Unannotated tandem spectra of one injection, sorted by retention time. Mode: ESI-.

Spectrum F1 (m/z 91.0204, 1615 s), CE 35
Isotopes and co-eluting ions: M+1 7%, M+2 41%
50.9678 = 1, 74.9892 = 100, 75.9606 = 10, 91.0205 = 19

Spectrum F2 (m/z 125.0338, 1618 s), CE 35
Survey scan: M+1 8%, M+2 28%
81.0331 = 17, 118.8816 = 15, 125.0344 = 100

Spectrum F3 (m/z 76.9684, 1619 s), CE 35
75.9606 = 6, 76.9685 = 100

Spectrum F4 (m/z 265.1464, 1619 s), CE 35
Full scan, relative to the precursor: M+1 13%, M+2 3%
85.9381 = 5, 96.9584 = 57, 157.0134 = 5, 157.8588 = 5, 203.9937 = 6, 227.1432 = 7, 265.1462 = 100

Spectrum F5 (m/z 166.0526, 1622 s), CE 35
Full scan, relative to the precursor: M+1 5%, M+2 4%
79.9557 = 34, 80.9637 = 3, 166.0527 = 100

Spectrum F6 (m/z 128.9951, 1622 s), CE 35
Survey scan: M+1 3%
58.9923 = 73, 68.9941 = 77, 85.0275 = 5, 125.0263 = 3, 128.9952 = 100

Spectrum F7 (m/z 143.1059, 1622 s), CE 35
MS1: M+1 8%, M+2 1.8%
78.9981 = 4, 99.0436 = 38, 143.1062 = 100

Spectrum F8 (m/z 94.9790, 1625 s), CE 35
76.9685 = 100, 94.9790 = 51

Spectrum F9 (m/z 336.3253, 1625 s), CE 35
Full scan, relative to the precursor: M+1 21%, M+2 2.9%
58.0283 = 6, 123.1650 = 2, 150.9286 = 3, 176.8889 = 2, 281.7964 = 2, 285.7352 = 3, 332.2068 = 3, 336.3259 = 100

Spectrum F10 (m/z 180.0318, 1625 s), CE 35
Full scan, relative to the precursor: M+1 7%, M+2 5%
58.0281 = 3, 68.9984 = 3, 79.9557 = 33, 80.9633 = 11, 180.0320 = 100

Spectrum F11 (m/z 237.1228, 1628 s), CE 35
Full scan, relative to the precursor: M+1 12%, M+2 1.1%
78.0679 = 2, 142.0195 = 1, 191.1176 = 2, 193.1329 = 17, 208.9746 = 2, 237.1233 = 100

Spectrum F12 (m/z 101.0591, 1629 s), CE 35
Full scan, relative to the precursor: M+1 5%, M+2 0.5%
56.9942 = 3, 60.9914 = 3, 74.9920 = 2, 101.0591 = 100

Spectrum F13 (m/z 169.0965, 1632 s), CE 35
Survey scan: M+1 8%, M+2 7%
68.0123 = 2, 71.0122 = 6, 73.9730 = 2, 125.0950 = 4, 169.0966 = 100

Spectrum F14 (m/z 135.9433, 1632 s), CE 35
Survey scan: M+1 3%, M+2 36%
94.9416 = 1, 101.0315 = 1, 109.9404 = 100, 135.9434 = 70

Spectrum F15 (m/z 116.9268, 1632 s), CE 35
60.9915 = 1, 73.0278 = 5, 99.0066 = 1, 99.9241 = 20, 116.9268 = 100

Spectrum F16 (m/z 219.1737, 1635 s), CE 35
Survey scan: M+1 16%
208.0505 = 1, 219.1740 = 100

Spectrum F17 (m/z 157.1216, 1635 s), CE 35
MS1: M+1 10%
83.9267 = 2, 87.0070 = 2, 90.9696 = 8, 113.0594 = 14, 130.0391 = 4, 157.1217 = 100

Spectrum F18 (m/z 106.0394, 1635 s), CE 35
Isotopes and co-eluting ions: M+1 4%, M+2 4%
55.9320 = 3, 64.0176 = 10, 65.0129 = 12, 81.9937 = 3, 106.0393 = 100

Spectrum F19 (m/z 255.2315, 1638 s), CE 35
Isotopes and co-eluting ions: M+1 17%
166.0522 = 3, 255.2315 = 100

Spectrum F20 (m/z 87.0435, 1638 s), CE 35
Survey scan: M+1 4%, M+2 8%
65.4994 = 3, 72.5943 = 4, 81.4476 = 3, 87.0435 = 100

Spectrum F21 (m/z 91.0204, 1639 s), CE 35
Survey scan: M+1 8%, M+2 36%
64.0773 = 1, 74.9892 = 100, 75.9607 = 9, 91.0204 = 21

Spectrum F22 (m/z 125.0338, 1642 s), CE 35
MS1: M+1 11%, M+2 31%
72.0074 = 18, 110.0356 = 20, 125.0339 = 100

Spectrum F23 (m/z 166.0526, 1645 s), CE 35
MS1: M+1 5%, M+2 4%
79.9557 = 35, 80.9635 = 3, 166.0527 = 100

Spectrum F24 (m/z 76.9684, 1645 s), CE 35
59.9838 = 1, 76.9684 = 100

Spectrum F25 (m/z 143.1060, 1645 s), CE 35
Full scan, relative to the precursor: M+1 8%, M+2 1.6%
86.0427 = 4, 99.0436 = 22, 143.1060 = 100

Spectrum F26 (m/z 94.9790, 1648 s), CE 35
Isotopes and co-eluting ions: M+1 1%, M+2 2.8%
76.9684 = 100, 94.9790 = 48

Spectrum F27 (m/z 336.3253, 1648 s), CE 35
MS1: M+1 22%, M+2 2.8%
58.0282 = 7, 146.8278 = 2, 229.8183 = 3, 336.3257 = 100

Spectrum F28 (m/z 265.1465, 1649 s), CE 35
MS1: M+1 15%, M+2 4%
52.8228 = 4, 70.2900 = 4, 70.3678 = 4, 81.6068 = 4, 82.1413 = 5, 91.1675 = 5, 96.9585 = 57, 190.1064 = 5, 265.1462 = 100

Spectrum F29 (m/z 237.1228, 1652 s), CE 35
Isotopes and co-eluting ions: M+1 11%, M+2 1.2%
74.9970 = 1, 76.9121 = 2, 189.8820 = 1, 193.1326 = 15, 237.1232 = 100

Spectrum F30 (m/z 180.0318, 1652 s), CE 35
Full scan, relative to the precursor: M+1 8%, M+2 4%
58.0280 = 6, 79.9558 = 20, 80.9633 = 7, 180.0318 = 100

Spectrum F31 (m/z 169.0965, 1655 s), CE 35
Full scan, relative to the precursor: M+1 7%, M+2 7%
51.9027 = 2, 68.0124 = 3, 71.0121 = 6, 81.9517 = 2, 87.9622 = 2, 97.9112 = 2, 125.0961 = 3, 133.8681 = 2, 169.0966 = 100

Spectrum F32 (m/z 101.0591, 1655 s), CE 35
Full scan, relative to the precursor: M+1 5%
56.9942 = 3, 60.9915 = 2, 74.9918 = 2, 84.9176 = 2, 101.0591 = 100

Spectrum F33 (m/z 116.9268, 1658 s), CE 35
60.9915 = 1, 73.0280 = 4, 99.9242 = 21, 116.9268 = 100

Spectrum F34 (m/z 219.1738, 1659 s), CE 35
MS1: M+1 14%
71.9975 = 1, 219.1740 = 100

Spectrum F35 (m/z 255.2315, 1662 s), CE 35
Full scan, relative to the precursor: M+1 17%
60.0874 = 1, 166.0528 = 2, 255.2316 = 100

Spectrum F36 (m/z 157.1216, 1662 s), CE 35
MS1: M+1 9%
50.9651 = 2, 56.9821 = 2, 90.9697 = 8, 113.0590 = 18, 134.0506 = 2, 157.1218 = 100

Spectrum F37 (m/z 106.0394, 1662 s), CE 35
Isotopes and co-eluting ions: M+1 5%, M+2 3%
55.9488 = 3, 64.0176 = 8, 65.0130 = 17, 70.9117 = 3, 93.0786 = 3, 106.0393 = 100

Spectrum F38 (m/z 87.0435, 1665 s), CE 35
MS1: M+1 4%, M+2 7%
72.3957 = 4, 81.2186 = 3, 87.0436 = 100

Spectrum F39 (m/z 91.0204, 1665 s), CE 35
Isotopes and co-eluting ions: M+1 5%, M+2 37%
59.9656 = 2, 74.9892 = 100, 75.9605 = 9, 91.0204 = 20

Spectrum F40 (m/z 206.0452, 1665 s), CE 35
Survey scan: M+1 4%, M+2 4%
79.9556 = 7, 80.9635 = 2, 125.8625 = 2, 166.0526 = 100

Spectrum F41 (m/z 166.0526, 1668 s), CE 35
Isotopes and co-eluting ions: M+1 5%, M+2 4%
79.9557 = 35, 80.9635 = 3, 166.0527 = 100

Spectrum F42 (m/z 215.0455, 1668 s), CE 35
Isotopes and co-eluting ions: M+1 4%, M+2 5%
71.0116 = 4, 79.9557 = 5, 166.0528 = 100, 200.1482 = 4

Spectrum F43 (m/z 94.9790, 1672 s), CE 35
76.9684 = 100, 94.9790 = 48

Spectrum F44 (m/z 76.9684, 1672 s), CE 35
74.9423 = 1, 76.9684 = 100

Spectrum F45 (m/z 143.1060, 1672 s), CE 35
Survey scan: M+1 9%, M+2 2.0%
65.9855 = 3, 99.0435 = 19, 125.0588 = 5, 143.1060 = 100

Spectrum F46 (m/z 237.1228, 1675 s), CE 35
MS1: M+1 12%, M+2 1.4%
75.0421 = 1, 119.9602 = 2, 176.1964 = 2, 193.1331 = 15, 237.1233 = 100

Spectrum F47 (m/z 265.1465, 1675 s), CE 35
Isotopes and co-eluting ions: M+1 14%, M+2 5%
50.4541 = 5, 51.9572 = 4, 60.1435 = 5, 91.1675 = 6, 96.9586 = 65, 118.2323 = 5, 240.6549 = 6, 265.1468 = 100

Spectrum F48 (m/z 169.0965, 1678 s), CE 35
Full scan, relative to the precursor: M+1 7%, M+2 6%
66.0460 = 2, 68.0126 = 2, 71.0122 = 5, 81.9515 = 2, 82.0282 = 2, 123.9782 = 2, 125.0955 = 4, 169.0968 = 100

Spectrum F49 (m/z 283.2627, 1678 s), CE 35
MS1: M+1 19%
53.5070 = 1, 194.6427 = 1, 246.1260 = 2, 283.2627 = 100

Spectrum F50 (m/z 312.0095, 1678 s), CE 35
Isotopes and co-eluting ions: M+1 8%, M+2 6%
79.9556 = 7, 99.0377 = 3, 136.9782 = 4, 166.0528 = 100

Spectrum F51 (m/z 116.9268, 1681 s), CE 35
60.9914 = 1, 73.0279 = 5, 99.9241 = 22, 107.9963 = 1, 116.9268 = 100

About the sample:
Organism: Homo sapiens
MS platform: Thermo Q Exactive Orbitrap
Study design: Primary NK cells from human blood and mouse spleen were profiled by metabolomics either freshly isolated or after 3 days of IL-2/IL-15 culture. The design compares naive and cytokine-activated NK cells.
Material: primary NK cells from blood
Treatment: IL-2 and IL-15 stimulation
Time: day 3
Dataset: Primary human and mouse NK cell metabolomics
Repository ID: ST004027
